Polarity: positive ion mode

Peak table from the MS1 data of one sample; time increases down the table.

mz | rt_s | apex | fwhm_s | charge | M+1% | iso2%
146.060 | 152 | 1.3e4 | 3 | - | - | -
765.367 | 152 | 6.1e3 | 2 | 2 | 79 | -
523.232 | 152 | 5.8e3 | 2 | 3 | 82 | -
295.127 | 152 | 2.1e4 | 2 | 1 | 18 | -
396.874 | 152 | 9.1e3 | 2 | 3 | 59 | -
130.159 | 153 | 1.6e4 | 2 | - | - | -
560.253 | 153 | 7.1e3 | 2 | 3 | 93 | -
820.900 | 153 | 6.0e3 | 2 | 1 | 41 | -
349.184 | 153 | 6.0e4 | 2 | 1 | 13 | -
344.226 | 153 | 1.9e4 | 2 | 1 | 14 | -
220.063 | 153 | 6.6e3 | 2 | - | - | -
327.200 | 154 | 2.9e4 | 2 | 1 | 15 | -
500.428 | 154 | 8.7e3 | 2 | - | - | -
500.265 | 154 | 8.5e3 | 2 | 3 | 61 | -
600.113 | 154 | 7.1e3 | 2 | - | - | -
600.311 | 154 | 6.9e3 | 2 | - | - | -
461.632 | 155 | 6.3e3 | 2 | 2 | 45 | -
358.197 | 155 | 1.9e4 | 2 | - | - | -
246.170 | 156 | 2.9e4 | 2 | - | - | -
719.071 | 156 | 6.2e3 | 2 | - | - | -
718.938 | 156 | 6.0e3 | 3 | - | - | -
771.232 | 156 | 2.2e4 | 3 | - | - | -
538.425 | 156 | 6.7e3 | 2 | - | - | -
538.282 | 156 | 6.1e3 | 3 | - | - | -
660.775 | 156 | 7.6e4 | 2 | - | - | -
770.735 | 156 | 6.6e4 | 2 | - | - | -
660.917 | 156 | 6.4e4 | 2 | - | - | -
679.067 | 156 | 5.9e4 | 2 | - | - | -
660.631 | 156 | 5.5e4 | 2 | - | - | -
679.214 | 156 | 5.4e4 | 2 | - | - | -
770.567 | 156 | 5.1e4 | 2 | 3 | 120 | -
661.059 | 156 | 4.8e4 | 2 | - | - | -
792.073 | 156 | 4.8e4 | 2 | - | - | -
679.355 | 156 | 4.1e4 | 2 | - | - | -
771.067 | 156 | 3.9e4 | 2 | - | - | -
710.367 | 156 | 3.8e4 | 3 | - | - | -
578.303 | 156 | 3.5e4 | 2 | - | - | -
791.912 | 156 | 3.5e4 | 2 | 3 | 125 | -
578.430 | 156 | 2.9e4 | 2 | - | - | -
621.319 | 156 | 2.6e4 | 2 | - | - | -
661.204 | 156 | 2.6e4 | 2 | - | - | -
594.315 | 156 | 2.5e4 | 2 | - | - | -
679.495 | 156 | 2.5e4 | 2 | - | - | -
578.182 | 156 | 2.4e4 | 2 | - | - | -
578.557 | 156 | 2.2e4 | 2 | - | - | -
660.486 | 156 | 2.1e4 | 3 | 1 | 25 | -
770.399 | 156 | 2.0e4 | 2 | 1 | 60 | -
924.677 | 156 | 1.9e4 | 2 | - | - | -
594.186 | 156 | 1.8e4 | 2 | 2 | 57 | -
924.875 | 156 | 1.8e4 | 2 | - | - | -
594.566 | 156 | 1.7e4 | 2 | - | - | -
661.347 | 156 | 1.6e4 | 2 | - | - | -
924.474 | 156 | 1.5e4 | 2 | 1 | 27 | -
791.743 | 156 | 1.5e4 | 2 | 1 | 76 | -
950.289 | 156 | 1.5e4 | 2 | - | - | -
950.487 | 156 | 1.2e4 | 2 | - | - | -
578.676 | 156 | 1.2e4 | 2 | - | - | -
925.078 | 156 | 1.2e4 | 2 | - | - | -
777.058 | 156 | 1.2e4 | 2 | - | - | -
834.243 | 156 | 1.0e4 | 3 | 3 | 145 | -
950.092 | 156 | 1.0e4 | 2 | - | - | -
627.996 | 156 | 1.0e4 | 2 | - | - | -
627.832 | 156 | 9.4e3 | 2 | 3 | 84 | -
587.063 | 156 | 9.1e3 | 2 | 2 | 64 | -
950.684 | 156 | 9.1e3 | 2 | - | - | -
776.887 | 156 | 8.7e3 | 2 | 3 | 117 | -
578.805 | 156 | 7.0e3 | 2 | - | - | -
666.341 | 156 | 6.9e3 | 3 | - | - | -
925.277 | 156 | 6.9e3 | 2 | - | - | -
924.283 | 156 | 6.4e3 | 2 | - | - | -
715.212 | 156 | 6.2e3 | 2 | - | - | -
594.814 | 156 | 6.0e3 | 2 | - | - | -
949.889 | 156 | 5.8e3 | 2 | - | - | -
695.359 | 156 | 5.8e3 | 3 | - | - | -
666.195 | 156 | 5.7e3 | 2 | - | - | -
709.937 | 156 | 9.2e4 | 2 | - | - | -
710.221 | 156 | 6.7e4 | 2 | - | - | -
709.793 | 156 | 6.6e4 | 2 | 1 | 5 | 3
828.091 | 156 | 6.5e4 | 2 | 3 | 78 | -
827.926 | 156 | 4.7e4 | 2 | 3 | 129 | -
678.927 | 156 | 4.5e4 | 2 | - | - | -
710.362 | 156 | 4.2e4 | 3 | - | - | -
621.447 | 156 | 3.1e4 | 2 | - | - | -
670.923 | 156 | 3.0e4 | 2 | - | - | -
792.411 | 156 | 2.9e4 | 2 | - | - | -
782.576 | 156 | 2.7e4 | 2 | - | - | -
709.651 | 156 | 2.6e4 | 2 | 1 | 40 | -
710.507 | 156 | 2.4e4 | 2 | 1 | 8 | -
594.435 | 156 | 2.3e4 | 3 | - | - | -
621.571 | 156 | 2.2e4 | 2 | - | - | -
670.780 | 156 | 2.2e4 | 2 | 1 | 37 | -
621.196 | 156 | 2.1e4 | 2 | 2 | 59 | -
993.706 | 156 | 1.8e4 | 2 | - | - | -
782.409 | 156 | 1.8e4 | 2 | 3 | 112 | -
993.497 | 156 | 1.8e4 | 2 | - | - | -
671.209 | 156 | 1.8e4 | 2 | - | - | -
827.755 | 156 | 1.8e4 | 2 | - | - | -
782.907 | 156 | 1.7e4 | 2 | - | - | -
678.779 | 156 | 1.6e4 | 3 | 1 | 37 | -
834.414 | 156 | 1.4e4 | 2 | - | - | -
587.183 | 156 | 1.4e4 | 2 | - | - | -
749.386 | 156 | 1.3e4 | 3 | - | - | -
587.312 | 156 | 1.3e4 | 3 | - | - | -
993.298 | 156 | 1.2e4 | 2 | 1 | 34 | -
671.348 | 156 | 1.2e4 | 2 | - | - | -
679.640 | 156 | 1.2e4 | 2 | - | - | -
993.904 | 156 | 1.1e4 | 2 | - | - | -
642.334 | 156 | 1.0e4 | 3 | - | - | -
834.747 | 156 | 1.0e4 | 2 | - | - | -
783.071 | 156 | 1.0e4 | 3 | - | - | -
578.056 | 156 | 9.8e3 | 2 | - | - | -
834.251 | 156 | 9.8e3 | 3 | 3 | 153 | -
715.498 | 156 | 9.7e3 | 2 | - | - | -
715.356 | 156 | 9.5e3 | 2 | - | - | -
587.433 | 156 | 8.9e3 | 2 | - | - | -
798.401 | 156 | 8.6e3 | 2 | 3 | 74 | -
670.631 | 156 | 8.4e3 | 2 | - | - | -
938.880 | 156 | 8.0e3 | 2 | - | - | -
621.072 | 156 | 7.5e3 | 3 | - | - | -
621.824 | 156 | 7.2e3 | 2 | - | - | -
594.056 | 156 | 7.1e3 | 2 | - | - | -
939.077 | 156 | 7.0e3 | 2 | - | - | -
562.295 | 156 | 6.6e3 | 2 | - | - | -
777.387 | 156 | 6.4e3 | 3 | - | - | -
950.885 | 156 | 6.0e3 | 2 | - | - | -
798.239 | 156 | 5.9e3 | 3 | 3 | 140 | -
697.507 | 156 | 5.9e3 | 2 | - | - | -
642.198 | 156 | 5.8e3 | 2 | - | - | -
783.239 | 156 | 5.8e3 | 2 | - | - | -
652.805 | 157 | 7.9e4 | 2 | 2 | 61 | -
671.064 | 157 | 2.6e4 | 2 | - | - | -
448.189 | 157 | 1.9e4 | 2 | 3 | 66 | -
642.480 | 157 | 1.4e4 | 3 | - | - | -
642.623 | 157 | 1.2e4 | 2 | - | - | -
749.393 | 157 | 1.1e4 | 3 | 3 | 70 | -
749.227 | 157 | 1.1e4 | 1 | 3 | 94 | -
715.651 | 157 | 7.0e3 | 2 | - | - | -
715.794 | 157 | 6.7e3 | 2 | - | - | -
516.288 | 157 | 6.7e3 | 2 | 2 | 50 | -
671.489 | 157 | 6.3e3 | 3 | - | - | -
642.770 | 157 | 7.1e3 | 3 | - | - | -
605.328 | 157 | 5.7e3 | 2 | 2 | 62 | -
574.495 | 158 | 7.1e3 | 2 | - | - | -
442.591 | 158 | 6.9e3 | 2 | 3 | 75 | -
574.696 | 158 | 5.9e3 | 2 | - | - | -
677.639 | 158 | 1.2e4 | 3 | - | - | -
677.785 | 158 | 7.5e3 | 3 | - | - | -
320.123 | 158 | 1.2e4 | 2 | - | - | -
677.500 | 158 | 1.2e4 | 2 | - | - | -
677.348 | 158 | 1.0e4 | 2 | - | - | -
593.058 | 158 | 8.2e3 | 2 | - | - | -
592.937 | 158 | 8.1e3 | 2 | - | - | -
790.077 | 158 | 7.6e3 | 2 | 3 | 120 | -
646.632 | 158 | 7.0e3 | 3 | - | - | -
592.810 | 158 | 6.6e3 | 2 | 2 | 48 | -
790.574 | 158 | 6.5e3 | 3 | - | - | -
646.770 | 158 | 6.4e3 | 2 | - | - | -
677.927 | 159 | 7.0e3 | 2 | - | - | -
393.208 | 160 | 4.3e4 | 2 | 1 | 15 | -
388.253 | 160 | 3.3e4 | 2 | 1 | 15 | -
371.226 | 160 | 1.7e4 | 2 | 1 | 21 | -
593.906 | 160 | 1.4e4 | 2 | - | - | -
594.107 | 160 | 1.2e4 | 2 | - | - | -
742.133 | 160 | 5.7e3 | 2 | - | - | -
571.100 | 160 | 1.2e4 | 2 | - | - | -
571.298 | 160 | 1.2e4 | 2 | - | - | -
593.706 | 160 | 8.9e3 | 2 | - | - | -
570.897 | 160 | 7.9e3 | 2 | - | - | -
571.500 | 160 | 6.5e3 | 2 | - | - | -
667.092 | 160 | 7.7e3 | 2 | - | - | -
666.839 | 160 | 5.7e3 | 2 | 2 | 125 | -
727.877 | 161 | 5.8e3 | 3 | 3 | 179 | -
728.384 | 161 | 9.6e3 | 3 | - | - | -
624.330 | 161 | 8.3e3 | 3 | - | - | -
377.147 | 161 | 6.8e3 | 2 | - | - | -
624.470 | 161 | 6.3e3 | 3 | - | - | -
624.188 | 161 | 6.2e3 | 3 | - | - | -
543.616 | 161 | 3.4e4 | 2 | 3 | 80 | -
272.186 | 161 | 1.6e4 | 2 | - | - | -
556.262 | 161 | 6.0e3 | 2 | 3 | 72 | -
814.912 | 161 | 5.9e3 | 2 | 2 | 73 | -
617.361 | 161 | 9.1e3 | 2 | 1 | 28 | -
215.125 | 161 | 8.3e3 | 2 | - | - | -
417.451 | 161 | 8.1e3 | 2 | 2 | 47 | -
417.702 | 161 | 6.9e3 | 2 | - | - | -
147.091 | 162 | 1.3e4 | 3 | 1 | 12 | -
777.886 | 162 | 4.9e4 | 2 | 2 | 47 | -
777.628 | 162 | 2.9e4 | 2 | 2 | 125 | -
948.457 | 162 | 1.8e4 | 4 | - | - | -
220.063 | 162 | 1.5e4 | 2 | - | - | -
541.286 | 162 | 1.1e4 | 2 | 2 | 57 | -
787.371 | 162 | 9.9e3 | 2 | - | - | -
766.560 | 162 | 7.8e3 | 3 | - | - | -
947.966 | 162 | 6.0e3 | 2 | - | - | -
273.955 | 162 | 6.0e3 | 9 | - | - | -
758.972 | 162 | 3.5e4 | 2 | - | - | -
758.770 | 162 | 2.8e4 | 2 | 1 | 16 | -
759.170 | 162 | 2.7e4 | 3 | - | - | -
759.372 | 162 | 1.7e4 | 2 | - | - | -
948.210 | 162 | 1.5e4 | 2 | 2 | 102 | -
